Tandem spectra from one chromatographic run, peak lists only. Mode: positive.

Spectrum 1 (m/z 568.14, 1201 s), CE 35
mz = { 177.05,372.94,181.14,549.17,531.11,355.04,368.95,419.27,548.32,437.15 };
intensity = { 100.00,50.24,47.61,36.91,21.50,18.23,17.82,14.16,13.96,11.32 };

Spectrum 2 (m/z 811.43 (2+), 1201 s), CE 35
mz = { 736.65,680.54,679.84,737.60,666.13,1164.64,1165.63,787.98,1065.51,788.70 };
intensity = { 100.00,34.86,34.69,19.49,18.82,17.00,12.71,10.78,9.77,9.28 };

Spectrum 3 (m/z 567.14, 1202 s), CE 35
mz = { 177.19,549.09,181.13,372.96,531.24,419.26,355.09,548.21,437.32,203.18 };
intensity = { 100.00,41.89,38.26,32.25,25.78,24.55,14.79,14.05,13.33,10.28 };

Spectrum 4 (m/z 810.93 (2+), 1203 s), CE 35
mz = { 736.65,680.14,788.12,666.07,722.67,1164.66,737.49,1165.66,1065.53,681.05 };
intensity = { 100.00,65.19,22.52,17.75,17.68,17.37,15.92,11.36,11.35,10.94 };

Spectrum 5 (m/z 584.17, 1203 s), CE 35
mz = { 566.30,372.99,548.47,177.12,531.02,369.00,355.07,549.29,567.21,334.22 };
intensity = { 100.00,59.91,33.74,25.66,23.74,21.75,13.70,12.79,11.22,11.11 };

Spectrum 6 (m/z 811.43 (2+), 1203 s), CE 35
mz = { 736.67,680.10,737.56,788.19,1164.57,681.04,666.17,1065.53,1165.61,723.20 };
intensity = { 100.00,65.14,26.10,24.88,21.06,16.36,15.15,11.60,11.40,11.10 };

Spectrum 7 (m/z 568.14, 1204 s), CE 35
mz = { 177.17,419.36,181.21,531.08,549.04,437.23,369.06,372.74,550.07,203.03 };
intensity = { 100.00,41.38,38.28,35.79,23.49,20.17,17.50,17.14,16.53,15.44 };

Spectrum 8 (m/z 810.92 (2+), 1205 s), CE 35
mz = { 680.09,736.42,737.05,1164.61,722.66,788.21,666.69,1165.62,681.07,665.84 };
intensity = { 100.00,98.78,89.70,33.15,27.42,25.93,19.13,19.09,18.95,17.75 };

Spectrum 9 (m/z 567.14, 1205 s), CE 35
mz = { 419.30,177.09,549.13,437.11,181.15,548.31,373.12,531.13,368.77,185.02 };
intensity = { 100.00,84.77,64.26,49.56,45.51,36.18,36.11,33.06,24.79,22.92 };

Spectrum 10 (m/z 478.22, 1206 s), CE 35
mz = { 460.05,322.14,193.16,461.12 };
intensity = { 100.00,37.38,3.67,2.24 };

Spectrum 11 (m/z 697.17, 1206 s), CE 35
mz = { 287.11,534.99,536.16,288.18,517.11,329.02 };
intensity = { 100.00,76.90,7.42,7.10,2.78,2.48 };

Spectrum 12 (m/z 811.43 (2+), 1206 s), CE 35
mz = { 736.62,680.63,679.88,737.58,1164.58,666.12,788.60,1065.46,1165.51,722.42 };
intensity = { 100.00,34.20,29.47,19.20,18.75,15.12,12.08,9.94,8.99,8.29 };

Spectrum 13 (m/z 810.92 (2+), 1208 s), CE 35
mz = { 680.14,736.38,737.08,1164.56,666.17,788.09,1165.58,722.73,793.30,681.09 };
intensity = { 100.00,86.96,86.28,26.66,26.42,24.96,23.71,21.07,17.38,15.62 };

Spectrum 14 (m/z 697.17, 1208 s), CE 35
mz = { 287.15,534.98,288.18,536.03,517.19 };
intensity = { 100.00,86.67,10.00,6.54,4.94 };

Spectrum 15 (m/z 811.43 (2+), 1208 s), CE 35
mz = { 736.67,680.53,679.80,1164.60,737.50,1165.60,788.60,787.88,1065.50,666.57 };
intensity = { 100.00,31.47,29.69,19.08,17.72,14.38,12.06,9.43,8.29,8.16 };

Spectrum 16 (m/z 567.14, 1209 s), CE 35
mz = { 419.23,437.24,548.32,203.12,549.37,207.09,229.16,376.15,531.07,181.30 };
intensity = { 100.00,49.41,35.52,31.54,27.20,21.58,19.81,18.24,16.67,15.97 };

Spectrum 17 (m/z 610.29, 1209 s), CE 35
mz = { 397.26,448.23,577.35,398.43,449.28,195.16,368.23,436.24,365.32,236.25 };
intensity = { 100.00,97.85,25.76,21.55,21.34,14.36,12.83,10.84,10.69,9.48 };

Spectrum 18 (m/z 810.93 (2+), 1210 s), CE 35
mz = { 680.04,736.36,737.11,666.21,1164.62,788.24,1165.55,722.56,681.04,1221.70 };
intensity = { 100.00,98.88,95.65,35.18,33.23,32.10,26.42,25.44,20.53,13.99 };

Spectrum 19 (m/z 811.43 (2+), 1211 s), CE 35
mz = { 736.64,680.09,737.62,788.21,1164.62,1165.64,722.67,681.14,665.87,666.59 };
intensity = { 100.00,58.01,22.16,19.23,18.01,14.33,12.66,11.29,10.41,8.84 };

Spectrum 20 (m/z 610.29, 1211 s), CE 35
mz = { 397.25,448.30,398.30,449.24,577.32,436.14,195.04,368.11,365.37,578.29 };
intensity = { 100.00,85.35,25.76,22.79,22.53,15.99,13.43,9.52,8.90,7.50 };

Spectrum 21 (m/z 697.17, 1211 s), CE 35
mz = { 287.14,535.03,285.19,288.28,536.19,561.72,329.25,518.32,681.45,525.39 };
intensity = { 100.00,58.25,11.93,9.22,8.54,4.26,3.96,3.93,2.84,2.31 };

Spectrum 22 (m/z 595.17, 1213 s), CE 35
mz = { 287.11,449.01 };
intensity = { 100.00,24.02 };

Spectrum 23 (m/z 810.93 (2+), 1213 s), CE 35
mz = { 736.65,679.81,680.57,737.61,788.20,1164.59,1165.61,722.41,666.56,723.18 };
intensity = { 100.00,41.48,38.53,27.51,21.42,20.97,13.01,12.95,10.42,9.97 };

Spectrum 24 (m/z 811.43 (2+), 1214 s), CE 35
mz = { 736.68,680.10,737.48,666.13,1164.50,722.59,1165.63,681.04,787.92,788.70 };
intensity = { 100.00,60.74,17.71,16.24,16.17,15.65,14.28,13.28,10.49,10.10 };

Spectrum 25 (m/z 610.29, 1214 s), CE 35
mz = { 397.25,448.28,398.39,577.37,449.32,195.16,436.23,236.20,365.36,578.44 };
intensity = { 100.00,91.26,20.67,19.40,18.98,16.47,11.29,8.25,7.64,7.50 };

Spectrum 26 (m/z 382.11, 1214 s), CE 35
mz = { 134.02,313.01,313.98,312.02,364.17,346.09,231.01,314.97,363.40 };
intensity = { 100.00,25.39,21.95,15.61,8.27,3.53,3.23,2.32,2.18 };

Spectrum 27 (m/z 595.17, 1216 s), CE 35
mz = { 287.17,449.02 };
intensity = { 100.00,24.68 };

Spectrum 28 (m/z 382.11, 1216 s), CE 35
mz = { 134.09,311.98,313.07,314.04,364.12,346.12,133.26,231.00,363.50 };
intensity = { 100.00,28.83,14.73,12.31,8.62,4.43,4.31,3.78,3.20 };

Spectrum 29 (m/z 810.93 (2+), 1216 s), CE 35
mz = { 737.07,680.06,736.37,1164.58,788.18,666.13,681.07,722.48,1165.59,1221.76 };
intensity = { 100.00,86.72,85.60,32.42,27.56,24.90,19.40,18.68,16.04,15.89 };

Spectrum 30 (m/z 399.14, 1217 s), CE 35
mz = { 381.89,381.23,134.14,380.10,207.14,248.89 };
intensity = { 100.00,14.31,9.97,5.76,2.18,2.05 };

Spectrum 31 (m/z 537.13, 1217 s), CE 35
mz = { 177.17,503.04,501.07,325.11,343.06,311.22,519.24,341.17,323.21,359.11 };
intensity = { 100.00,65.97,57.18,29.17,27.00,25.05,22.29,21.98,20.19,18.73 };

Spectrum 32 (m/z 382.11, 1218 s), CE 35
mz = { 134.05,312.03,313.07,314.04,364.16,346.09,231.12 };
intensity = { 100.00,15.21,8.75,8.71,8.05,4.41,3.65 };

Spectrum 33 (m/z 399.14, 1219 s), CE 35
mz = { 381.81,381.16,134.02,207.18,380.15,249.05 };
intensity = { 100.00,12.31,7.75,5.23,4.94,2.55 };

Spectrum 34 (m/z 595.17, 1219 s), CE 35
mz = { 287.14,449.00,288.21,381.40 };
intensity = { 100.00,21.85,3.54,3.30 };

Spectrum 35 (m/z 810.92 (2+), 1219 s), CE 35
mz = { 736.66,680.05,666.14,737.54,788.14,1164.64,722.67,681.07,1165.61,1065.55 };
intensity = { 100.00,61.67,20.03,19.35,16.97,16.71,13.73,11.90,10.93,10.03 };

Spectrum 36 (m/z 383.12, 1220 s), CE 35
mz = { 134.06,363.93,313.98,135.06,346.11,231.07 };
intensity = { 100.00,10.10,7.60,6.66,3.21,3.17 };

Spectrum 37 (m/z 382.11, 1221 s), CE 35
mz = { 134.07,313.05,364.09,312.01,314.13,346.21,231.17 };
intensity = { 100.00,9.46,9.32,8.35,7.78,3.30,3.19 };

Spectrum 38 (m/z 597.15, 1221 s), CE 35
mz = { 207.05,287.15,288.11,579.04,181.12,175.14,372.96,450.11,399.13,449.01 };
intensity = { 100.00,18.80,14.88,8.89,8.20,6.48,4.41,3.39,3.34,2.74 };

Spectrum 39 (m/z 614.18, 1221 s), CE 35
mz = { 207.09,596.59,578.89,595.58,372.86,399.16,175.20,181.09,561.26,400.44 };
intensity = { 100.00,46.04,9.88,9.56,6.88,3.89,3.51,2.61,2.50,2.49 };

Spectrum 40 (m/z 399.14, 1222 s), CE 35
mz = { 381.98,381.25,207.20,134.22,380.25,138.10,248.98 };
intensity = { 100.00,20.51,11.09,7.35,4.95,2.58,2.11 };

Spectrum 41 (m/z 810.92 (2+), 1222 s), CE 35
mz = { 736.65,680.06,737.53,1164.57,788.26,722.71,1165.62,665.85,666.60,1221.57 };
intensity = { 100.00,56.93,18.81,17.86,16.64,13.82,12.62,10.50,10.15,7.86 };

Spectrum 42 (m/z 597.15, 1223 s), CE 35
mz = { 207.07,175.14,579.20,181.06,287.08,373.05,288.31,399.08 };
intensity = { 100.00,7.60,7.15,6.96,6.06,4.41,3.90,2.96 };

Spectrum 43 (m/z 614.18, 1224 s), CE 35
mz = { 207.19,596.55,579.05,595.94,399.07,373.04,595.30,578.01,181.18,175.06 };
intensity = { 100.00,41.65,7.42,6.09,4.87,4.75,4.14,3.36,3.13,2.45 };

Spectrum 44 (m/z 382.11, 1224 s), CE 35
mz = { 134.14,313.07,314.11,311.96,363.97,346.10,231.03,133.25 };
intensity = { 100.00,19.14,14.75,14.31,9.65,4.27,3.92,3.26 };

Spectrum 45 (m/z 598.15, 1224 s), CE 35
mz = { 207.09,579.06,208.12,175.19,181.09,373.11,399.11,561.06 };
intensity = { 100.00,8.42,7.43,6.12,5.75,5.11,3.38,2.07 };

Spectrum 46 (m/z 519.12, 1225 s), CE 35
mz = { 271.10,272.13 };
intensity = { 100.00,13.29 };

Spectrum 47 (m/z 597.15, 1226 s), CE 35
mz = { 207.16,578.98,175.14,181.11,399.01,373.27 };
intensity = { 100.00,7.80,7.07,6.07,3.72,2.69 };

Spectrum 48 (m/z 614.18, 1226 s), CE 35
mz = { 207.10,596.66,578.98,595.64,372.98,175.11,399.19,181.06,398.58 };
intensity = { 100.00,38.04,10.97,7.00,5.52,4.53,3.98,3.13,2.06 };

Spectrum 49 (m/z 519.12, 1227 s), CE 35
mz = { 271.09,272.10 };
intensity = { 100.00,12.33 };

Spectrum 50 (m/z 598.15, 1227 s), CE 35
mz = { 207.11,578.99,181.20,175.16,372.94,398.95,208.12 };
intensity = { 100.00,7.46,6.90,6.32,5.04,4.99,4.33 };

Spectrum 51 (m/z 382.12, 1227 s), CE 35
mz = { 134.05,313.04,314.02,312.01,364.10,315.14,230.95,363.43,346.14 };
intensity = { 100.00,57.13,45.65,22.12,7.36,5.55,5.35,3.67,3.29 };

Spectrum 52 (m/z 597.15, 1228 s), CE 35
mz = { 207.11,579.04,175.01,181.18,399.02,373.15 };
intensity = { 100.00,8.81,8.38,7.06,5.30,3.83 };

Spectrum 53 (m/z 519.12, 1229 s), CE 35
mz = { 271.10,272.22 };
intensity = { 100.00,12.27 };

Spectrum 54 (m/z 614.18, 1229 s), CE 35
mz = { 207.15,596.47,578.95,399.04,595.72,175.10,373.20,181.06,372.56,561.21 };
intensity = { 100.00,41.28,10.28,7.82,7.67,3.73,3.69,3.62,2.97,2.71 };

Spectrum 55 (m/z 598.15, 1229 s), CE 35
mz = { 207.11,208.19,579.04,175.18,373.09,181.12,399.00 };
intensity = { 100.00,7.04,6.31,6.17,5.45,5.43,4.10 };

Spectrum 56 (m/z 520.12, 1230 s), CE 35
mz = { 271.12,272.14 };
intensity = { 100.00,15.03 };

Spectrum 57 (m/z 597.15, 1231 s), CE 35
mz = { 207.10,175.09,181.10,579.00,373.03,399.14 };
intensity = { 100.00,7.76,6.37,6.27,5.48,3.82 };

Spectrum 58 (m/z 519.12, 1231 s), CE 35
mz = { 271.10,272.16 };
intensity = { 100.00,12.76 };

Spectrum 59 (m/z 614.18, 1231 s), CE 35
mz = { 207.17,596.58,373.05,181.15,578.54,399.03,579.31,595.01,595.87,175.16 };
intensity = { 100.00,42.33,6.19,5.83,5.76,5.62,5.14,4.69,3.91,3.27 };

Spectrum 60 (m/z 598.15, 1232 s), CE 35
mz = { 207.09,208.17,175.12,579.17,181.10,399.08,373.00,580.16 };
intensity = { 100.00,8.53,8.04,7.22,6.24,5.83,3.90,2.34 };

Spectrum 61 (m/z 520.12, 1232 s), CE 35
mz = { 271.14,272.16 };
intensity = { 100.00,14.84 };

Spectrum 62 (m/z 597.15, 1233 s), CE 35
mz = { 207.14,175.21,579.18,373.08,181.09,399.20,578.54,561.25 };
intensity = { 100.00,9.58,7.68,6.58,6.34,3.67,3.29,2.19 };

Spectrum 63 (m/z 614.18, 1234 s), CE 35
mz = { 207.13,596.33,597.09,595.04,399.20,450.28,174.98,451.47,397.24,412.65 };
intensity = { 100.00,37.89,15.72,7.93,7.06,5.69,4.60,3.65,3.59,3.40 };

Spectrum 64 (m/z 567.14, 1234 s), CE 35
mz = { 177.10,181.19,549.09,373.11,369.15,531.12,434.12,433.20,355.13,548.36 };
intensity = { 100.00,33.52,30.54,21.35,19.43,13.31,12.76,11.94,6.85,3.72 };

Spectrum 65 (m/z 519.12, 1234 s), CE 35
mz = { 271.08,272.10 };
intensity = { 100.00,15.15 };

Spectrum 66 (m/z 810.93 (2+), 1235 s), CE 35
mz = { 736.64,679.86,680.55,737.56,1164.64,666.64,1065.59,1165.68,665.87,723.09 };
intensity = { 100.00,36.57,34.38,24.23,21.95,14.23,11.73,11.25,9.74,9.31 };

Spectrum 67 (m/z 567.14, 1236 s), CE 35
mz = { 177.06,181.14,549.15,373.04,369.03,433.03,433.96,531.14,355.15,271.29 };
intensity = { 100.00,27.03,24.01,19.79,16.00,15.50,12.73,11.82,5.43,3.98 };

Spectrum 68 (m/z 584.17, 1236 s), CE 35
mz = { 566.74,177.22,369.01,549.23,566.05,548.27,373.10,531.17,181.12,565.10 };
intensity = { 100.00,74.41,27.20,22.72,22.56,20.56,20.50,14.42,12.11,7.88 };

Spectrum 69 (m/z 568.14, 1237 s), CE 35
mz = { 177.10,372.92,181.15,549.08,369.01,531.15,355.06,178.18,548.42,207.12 };
intensity = { 100.00,28.96,28.91,23.88,16.77,12.02,8.17,6.59,5.16,3.53 };

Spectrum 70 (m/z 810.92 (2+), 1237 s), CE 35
mz = { 736.42,680.08,737.13,788.16,666.14,1164.59,722.68,681.03,1221.65,1165.53 };
intensity = { 100.00,84.81,76.46,37.74,29.52,25.20,21.11,18.09,15.00,14.49 };

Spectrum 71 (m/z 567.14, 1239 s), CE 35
mz = { 177.13,433.10,434.08,181.12,549.01,369.14,373.08,271.11,531.11,272.14 };
intensity = { 100.00,49.98,47.07,29.71,24.65,17.52,17.03,14.77,11.91,10.10 };

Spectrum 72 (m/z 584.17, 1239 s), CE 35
mz = { 566.61,177.11,549.02,372.99,369.18,207.14,181.07,531.16,565.76,564.78 };
intensity = { 100.00,55.08,31.27,23.62,17.46,16.50,13.43,12.52,8.91,4.29 };

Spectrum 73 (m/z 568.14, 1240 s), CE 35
mz = { 177.09,181.10,549.11,372.97,434.06,369.01,207.18,531.07,435.04,355.14 };
intensity = { 100.00,30.13,27.25,23.77,17.19,15.42,13.37,12.46,11.16,8.10 };

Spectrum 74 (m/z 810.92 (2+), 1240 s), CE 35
mz = { 680.10,736.33,737.12,1164.60,666.12,787.98,1165.60,723.16,788.62,1221.67 };
intensity = { 100.00,99.46,99.27,29.66,28.91,23.18,19.45,18.09,16.55,15.77 };

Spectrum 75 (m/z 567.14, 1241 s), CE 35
mz = { 177.15,434.06,433.10,181.06,271.10,549.11,373.14,272.13,369.20,435.13 };
intensity = { 100.00,84.03,75.54,28.91,23.62,23.13,18.27,16.60,12.92,11.91 };

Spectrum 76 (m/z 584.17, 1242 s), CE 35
mz = { 566.71,177.07,207.17,372.90,549.07,369.04,548.37,181.14,565.93,531.06 };
intensity = { 100.00,47.88,20.96,19.69,19.38,15.15,14.87,12.71,9.33,8.51 };

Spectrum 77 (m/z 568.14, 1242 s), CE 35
mz = { 177.06,181.07,549.08,372.94,434.13,369.03,207.11,435.16,531.19,355.07 };
intensity = { 100.00,28.30,27.61,23.58,19.65,16.35,16.02,14.51,9.99,6.88 };

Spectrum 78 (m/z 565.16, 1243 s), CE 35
mz = { 433.09,271.17,434.19,403.14,272.17 };
intensity = { 100.00,36.55,8.50,7.07,2.45 };

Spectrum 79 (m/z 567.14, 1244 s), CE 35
mz = { 177.12,433.06,434.04,181.07,271.14,549.16,373.10,272.13,207.12,368.98 };
intensity = { 100.00,88.62,73.39,26.68,26.64,23.00,20.39,18.10,17.48,17.03 };

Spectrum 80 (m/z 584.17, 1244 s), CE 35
mz = { 566.64,177.05,207.20,549.23,181.16,373.06,548.43,565.20,369.13,531.29 };
intensity = { 100.00,51.61,43.07,17.31,14.72,14.56,13.53,11.77,10.08,6.79 };

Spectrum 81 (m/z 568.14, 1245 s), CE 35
mz = { 177.11,181.07,549.05,372.87,207.15,369.15,434.09,435.17,531.18,355.15 };
intensity = { 100.00,32.32,26.88,26.86,25.02,20.20,16.93,12.18,9.82,8.12 };

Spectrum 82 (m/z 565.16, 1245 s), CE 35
mz = { 433.11,271.11,434.10,403.21,272.11 };
intensity = { 100.00,36.38,12.43,6.27,3.88 };

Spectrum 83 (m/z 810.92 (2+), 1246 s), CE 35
mz = { 680.12,737.10,736.37,722.67,1164.57,681.03,788.05,1165.55,665.87,1221.55 };
intensity = { 100.00,88.72,81.35,31.96,25.78,22.40,20.76,19.82,19.69,13.75 };

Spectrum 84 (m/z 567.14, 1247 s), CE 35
mz = { 177.11,434.13,433.20,207.19,181.19,549.10,372.94,368.98,271.19,272.13 };
intensity = { 100.00,60.84,54.74,40.45,27.95,25.32,24.52,19.57,16.64,14.88 };

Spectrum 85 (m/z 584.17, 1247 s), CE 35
mz = { 566.57,207.16,177.15,372.88,549.18,369.13,565.87,181.14,548.43,175.04 };
intensity = { 100.00,59.38,31.23,19.96,16.10,14.99,10.56,7.97,7.22,6.45 };

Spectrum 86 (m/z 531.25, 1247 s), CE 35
mz = { 513.23,207.23,477.20,512.55,495.29,189.17,307.08,486.13,514.24,494.61 };
intensity = { 100.00,70.07,19.53,17.80,8.33,8.17,4.40,3.63,2.49,2.42 };

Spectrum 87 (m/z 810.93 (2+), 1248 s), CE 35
mz = { 736.62,680.08,737.62,722.61,1164.57,788.26,681.15,665.86,1065.53,1165.64 };
intensity = { 100.00,60.01,19.19,19.06,18.74,15.32,14.55,11.39,9.98,9.24 };

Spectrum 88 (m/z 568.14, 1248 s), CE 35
mz = { 177.11,207.16,549.10,181.11,373.03,369.08,550.12,433.93,531.18,355.18 };
intensity = { 100.00,43.99,35.16,31.25,29.64,21.78,12.08,10.57,9.75,9.59 };

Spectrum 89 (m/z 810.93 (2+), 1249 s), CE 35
mz = { 736.67,679.87,680.59,666.12,788.14,1164.57,737.73,1165.69,723.11,722.41 };
intensity = { 100.00,42.41,36.79,24.12,22.17,21.31,15.28,13.93,11.82,10.38 };

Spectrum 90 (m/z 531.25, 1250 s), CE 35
mz = { 513.09,207.20,477.09,495.18,189.19,514.04,463.14,373.35,487.41,307.04 };
intensity = { 100.00,48.49,9.94,6.54,6.16,4.60,3.27,3.25,2.93,2.80 };

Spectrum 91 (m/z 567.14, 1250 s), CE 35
mz = { 177.13,207.16,434.10,181.17,549.18,373.00,433.06,271.17,369.02,548.55 };
intensity = { 100.00,57.76,50.98,42.75,30.69,30.44,27.66,25.27,20.46,19.81 };

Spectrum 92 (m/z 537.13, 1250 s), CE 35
mz = { 177.06,519.01,343.04,501.18,368.97,325.12,287.25 };
intensity = { 100.00,31.69,9.45,7.75,7.22,3.21,2.07 };

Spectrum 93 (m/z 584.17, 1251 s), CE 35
mz = { 566.28,566.94,177.12,207.28,549.08,548.39,373.28,399.08,372.61,369.11 };
intensity = { 100.00,99.95,94.53,85.79,46.92,33.62,25.37,24.15,17.96,15.99 };

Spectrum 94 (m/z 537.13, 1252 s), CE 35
mz = { 177.05,519.19,342.97,369.06,501.34,518.48,325.15,500.74,151.09,287.08 };
intensity = { 100.00,25.17,11.13,8.42,5.77,5.69,4.47,2.68,2.56,2.24 };

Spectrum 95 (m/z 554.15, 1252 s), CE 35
mz = { 536.63,177.18,519.21,501.23,518.58,367.12,535.08,343.33,369.17,342.69 };
intensity = { 100.00,69.73,14.97,10.86,9.64,8.77,8.34,8.13,5.47,4.69 };

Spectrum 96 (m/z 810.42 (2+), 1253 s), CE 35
mz = { 736.62,680.09,722.69,1164.69,737.56,680.96,1165.59,665.83,787.88,788.58 };
intensity = { 100.00,65.67,21.58,20.46,19.24,15.87,14.22,12.37,11.15,10.25 };

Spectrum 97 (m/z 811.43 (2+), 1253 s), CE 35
mz = { 680.11,736.37,737.22,788.11,666.06,1164.53,722.77,1165.55,1221.59,680.93 };
intensity = { 100.00,91.21,91.02,32.30,31.32,29.44,26.59,21.31,17.20,15.53 };

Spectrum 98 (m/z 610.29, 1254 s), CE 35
mz = { 397.28,448.29,398.33,577.37,449.25,195.13,436.25,365.24,368.31,578.35 };
intensity = { 100.00,91.55,26.90,20.12,19.40,15.06,14.86,13.48,10.34,8.58 };

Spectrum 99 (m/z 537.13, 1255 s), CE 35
mz = { 177.20,519.23,501.20,343.18,369.10,518.56,325.22,151.17 };
intensity = { 100.00,18.71,12.56,10.47,9.30,6.00,3.42,2.49 };

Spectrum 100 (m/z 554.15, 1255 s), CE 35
mz = { 536.85,177.08,536.23,519.07,368.91,343.05,501.24,535.10,367.18,518.14 };
intensity = { 100.00,99.85,36.67,27.81,15.11,12.67,12.59,8.78,6.52,5.85 };

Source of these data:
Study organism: Glycine max
Instrument: LTQ-FT (Thermo Fisher Scientific)
Run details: cultivar: Koitozairai; tissue: green seed; organism: Glycine max
Study: Comparison of seed metabolites among soybean varieties
Accession: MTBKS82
